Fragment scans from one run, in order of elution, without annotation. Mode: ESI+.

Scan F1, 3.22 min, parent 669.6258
#m/z,Int.
185.1650,0.02
198.1246,0.03
213.1598,0.11
226.1187,0.24
227.1217,0.03
243.1090,0.03
244.0927,0.04
261.1193,0.08
312.2270,0.03
341.1447,0.09
358.1719,1.00
359.1745,0.19
457.2400,0.10
458.2419,0.03

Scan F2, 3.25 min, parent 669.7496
#m/z,Int.
185.1656,0.03
198.1241,0.03
213.1598,0.13
226.1185,0.23
227.1212,0.03
244.0923,0.03
261.1188,0.10
312.2275,0.04
335.2006,0.03
341.1443,0.10
358.1718,1.00
359.1740,0.18
360.1765,0.02
457.2388,0.15

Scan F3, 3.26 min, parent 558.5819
#m/z,Int.
228.1345,0.17
249.1457,0.13
265.1186,0.73
266.1184,0.10
293.1129,0.46
311.1687,0.13
357.1750,0.12
383.2045,0.22
400.2300,0.12
421.1692,0.17
438.2492,0.11
480.2563,0.36
497.2817,1.00
498.2837,0.32

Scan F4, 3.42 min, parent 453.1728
#m/z,Int.
226.1180,0.10
233.1650,0.43
261.1597,0.15
340.8582,0.17
341.1920,0.11
355.1599,0.08
355.8919,0.14
402.2086,0.10
421.2139,0.12
442.2221,0.24
442.7216,0.11
443.9182,0.21
450.7355,1.00
451.2370,0.47

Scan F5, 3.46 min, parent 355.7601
#m/z,Int.
169.1341,0.20
175.1191,0.22
185.1291,0.18
197.1299,0.17
209.0921,0.20
226.1183,0.23
232.1394,0.13
269.1616,0.12
311.1733,0.13
312.1661,0.71
313.1686,0.17
329.1935,1.00
330.1965,0.13
335.7151,0.15

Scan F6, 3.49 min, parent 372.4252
#m/z,Int.
159.1131,0.09
173.1290,0.05
185.0914,0.17
187.1073,0.16
201.1222,0.15
213.1604,0.11
226.1551,0.12
244.1653,1.00
245.1684,0.18
300.1911,0.15
331.1964,0.54
332.2001,0.07
355.8902,0.07
366.2424,0.10

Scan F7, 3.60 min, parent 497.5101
#m/z,Int.
182.0815,0.57
253.1662,1.00
270.1920,0.52
283.1286,0.54
333.2075,0.17
341.2654,0.24
347.2053,0.17
348.1545,0.19
369.2604,0.45
397.7295,0.24
398.2303,0.15
441.9497,0.25
442.2838,0.19
479.2591,0.16

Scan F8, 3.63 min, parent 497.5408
#m/z,Int.
182.0816,0.47
185.0934,0.20
253.1657,0.93
270.1926,0.62
283.1286,0.54
333.2075,0.23
341.2658,0.27
347.2037,0.20
369.2597,0.56
383.7314,0.17
397.7282,0.21
441.9498,1.00
442.2846,0.56
479.2593,0.16

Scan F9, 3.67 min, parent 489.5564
#m/z,Int.
182.0814,0.35
253.1659,1.00
265.1189,0.14
270.1924,0.65
283.1290,0.53
299.1711,0.15
339.2082,0.16
341.2655,0.26
348.1551,0.18
352.2352,0.18
369.2608,0.64
375.7351,0.16
389.7308,0.19
452.2556,0.15

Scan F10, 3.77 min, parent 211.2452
#m/z,Int.
154.0737,0.35
166.1212,0.21
183.1497,1.00
209.1276,0.39

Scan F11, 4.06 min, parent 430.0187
#m/z,Int.
169.0988,0.10
201.1222,0.11
221.0954,0.12
253.1653,1.00
254.1693,0.16
270.1933,0.25
271.1943,0.11
295.1810,0.10
318.1490,0.12
324.2386,0.08
341.2668,0.24
352.2339,0.15
386.2849,0.08
426.2833,0.18

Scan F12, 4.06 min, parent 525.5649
#m/z,Int.
199.1430,0.18
217.1329,0.22
245.1281,0.25
292.1406,0.48
303.1641,1.00
317.1605,0.53
317.6609,0.19
352.6972,0.23
361.1978,0.31
366.6948,0.42
389.1921,0.78
390.1968,0.17
426.2231,0.23
426.7266,0.19

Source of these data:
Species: Sorangium cellulosum
Mass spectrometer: maXis 4G
Preparation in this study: Culture extracts (pools of three biological replicates) and medium blank extracts; LC-MS on maXis 4G qTOF, auto-MS2 versus SPL-MS2 acquisition.
Study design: Method development for SPL-MS2, a data acquisition approach for LC-MS2 of myxobacterial extracts, compared with standard auto-MS2. Two Sorangium cellulosum strains were grown in several media, and extracts pooled from three biological replicates were measured in technical triplicate, together with medium blanks.
This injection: strain: So ceGT47; medium: M medium; method: auto-MS2; extract: culture extract
Data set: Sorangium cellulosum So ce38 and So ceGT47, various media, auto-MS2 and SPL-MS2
